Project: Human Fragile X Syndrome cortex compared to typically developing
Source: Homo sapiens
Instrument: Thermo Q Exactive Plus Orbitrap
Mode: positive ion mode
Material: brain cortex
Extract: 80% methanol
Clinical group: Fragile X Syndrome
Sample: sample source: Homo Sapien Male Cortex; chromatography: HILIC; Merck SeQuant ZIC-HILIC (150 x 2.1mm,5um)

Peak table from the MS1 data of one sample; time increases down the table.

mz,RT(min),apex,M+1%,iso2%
322.187,6.03,1.7e5,-,-
211.069,6.03,1.3e5,-,-
122.097,6.03,1.2e5,-,-
160.076,6.03,1.0e5,-,-
241.180,6.03,9.4e4,-,-
165.139,6.03,9.2e4,-,-
294.181,6.03,8.5e4,-,-
142.123,6.03,8.3e4,-,-
215.094,6.03,7.7e4,-,-
206.095,6.03,6.7e4,-,-
169.134,6.03,5.1e4,-,-
338.342,6.03,4.7e4,-,-
534.155,6.03,4.7e4,-,-
129.066,6.05,8.6e4,-,-
124.112,6.05,8.0e4,-,-
324.217,6.05,7.4e4,-,-
406.193,6.05,7.0e4,-,-
357.249,6.05,6.4e4,-,-
119.069,6.05,5.2e4,-,-
161.092,6.08,3.3e5,-,-
156.066,6.08,1.5e5,-,-
116.127,6.08,5.8e4,-,-
284.160,6.10,2.1e5,-,-
183.186,6.10,1.1e5,-,-
179.049,6.10,9.5e4,-,-
297.242,6.10,4.4e4,-,-
158.027,6.12,6.0e5,-,-
243.185,6.12,1.8e5,-,-
172.112,6.12,1.3e5,-,-
213.138,6.12,9.6e4,-,-
143.118,6.12,9.2e4,-,-
188.176,6.12,8.5e4,-,-
223.069,6.12,8.2e4,-,-
144.928,6.12,6.2e4,-,-
127.123,6.12,6.0e4,-,-
192.024,6.12,5.6e4,-,-
101.108,6.12,4.1e4,-,-
148.061,6.15,2.6e5,-,-
112.022,6.15,1.8e5,-,-
302.207,6.15,1.2e5,-,-
212.105,6.15,8.1e4,-,-
229.064,6.15,6.8e4,-,-
207.080,6.15,6.7e4,-,-
192.050,6.15,6.4e4,-,-
383.218,6.15,5.2e4,-,-
124.041,6.15,5.1e4,-,-
119.016,6.17,4.6e5,-,-
150.078,6.17,1.9e5,-,-
307.165,6.17,1.7e5,-,-
219.174,6.17,4.9e4,-,-
246.108,6.20,1.5e5,-,-
100.051,6.20,1.1e5,-,-
183.075,6.20,8.3e4,-,-
199.064,6.20,4.6e4,-,-
139.050,6.22,3.3e5,-,-
106.050,6.22,2.1e5,-,-
267.155,6.22,1.4e5,-,-
75.027,6.22,1.2e5,-,-
128.954,6.22,1.1e5,-,-
284.961,6.22,5.4e4,-,-
297.106,6.24,6.4e5,10,-
96.045,6.24,1.7e5,-,-
108.045,6.24,9.4e4,-,-
267.078,6.24,8.2e4,-,-
508.193,6.24,7.0e4,-,-
477.162,6.24,6.8e4,-,-
83.086,6.24,6.0e4,-,-
455.180,6.24,5.3e4,-,-
288.228,6.24,5.0e4,-,-
188.056,6.24,4.9e4,-,-
170.081,6.24,4.8e4,-,-
222.097,6.27,4.7e5,9,-
487.179,6.27,4.2e5,24,-
144.066,6.27,3.2e5,-,-
205.118,6.27,2.7e5,-,-
313.080,6.27,2.2e5,-,-
173.042,6.27,1.8e5,-,-
185.165,6.27,1.5e5,-,-
130.061,6.27,1.1e5,-,-
417.377,6.27,9.2e4,-,-
254.113,6.27,8.4e4,-,-
205.082,6.27,8.1e4,-,-
237.087,6.27,6.8e4,-,-
500.198,6.27,6.0e4,-,-
258.145,6.27,5.2e4,-,-
156.138,6.27,5.1e4,-,-
420.332,6.27,4.9e4,-,-
187.097,6.27,4.8e4,-,-
130.123,6.27,4.7e4,-,-
180.067,6.27,4.5e4,-,-
314.269,6.27,3.9e4,-,-
146.980,6.29,2.9e5,-,-
428.275,6.29,6.8e4,-,-
156.150,6.29,6.5e4,-,-
168.069,6.29,5.7e4,-,-
188.105,6.29,5.0e4,-,-
361.087,6.29,4.9e4,-,-
95.024,6.29,4.0e4,-,-
230.114,6.32,7.3e4,-,-
182.009,6.32,4.3e4,-,-
